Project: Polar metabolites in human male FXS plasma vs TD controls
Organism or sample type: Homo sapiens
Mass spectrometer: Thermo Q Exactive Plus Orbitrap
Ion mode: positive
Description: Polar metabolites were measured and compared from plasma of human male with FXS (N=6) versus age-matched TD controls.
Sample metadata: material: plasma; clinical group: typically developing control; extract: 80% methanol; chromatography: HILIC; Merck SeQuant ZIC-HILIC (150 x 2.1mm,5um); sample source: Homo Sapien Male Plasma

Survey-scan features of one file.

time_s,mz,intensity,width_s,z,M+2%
362,113.107,4.2e6,30,-,-
362,138.102,2.4e6,10,-,-
362,131.118,1.7e6,97,-,-
362,140.118,1.5e6,14,-,-
362,175.108,1.5e6,16,1,-
362,111.092,1.0e6,130,1,-
363,123.055,3.0e6,17,-,-
363,120.066,1.1e6,6,-,-
363,127.087,1.0e6,10,-,-
363,158.081,6.6e5,17,-,-
363,119.016,6.5e5,14,-,-
366,74.097,6.6e6,21,-,-
366,104.107,5.2e6,47,-,-
368,157.061,1.5e6,14,1,-
369,171.113,3.4e6,366,-,-
369,120.066,1.6e6,10,1,-
369,129.102,1.3e6,89,-,-
369,126.103,1.1e6,10,-,-
370,138.102,2.9e6,10,-,-
370,115.087,1.4e6,60,-,-
370,282.119,1.2e6,19,-,-
370,95.061,1.1e6,21,-,-
370,90.092,1.1e6,13,-,-
375,104.071,8.0e6,7,-,-
376,104.118,2.1e6,29,-,-
376,161.100,1.9e6,6,1,-
378,194.117,1.5e6,203,-,-
378,148.097,1.4e6,19,1,-
379,88.076,8.4e6,9,-,-
379,72.081,8.0e6,6,-,-
379,74.097,6.5e6,23,-,-
379,115.123,9.4e5,44,-,-
379,100.112,5.8e5,156,-,-
380,122.081,9.2e6,50,-,-
380,224.128,2.1e6,220,-,-
380,87.092,1.4e6,33,-,-
380,126.103,1.3e6,11,1,-
382,160.097,5.3e7,14,1,1
382,88.076,8.7e6,14,-,-
382,105.102,7.6e6,50,-,-
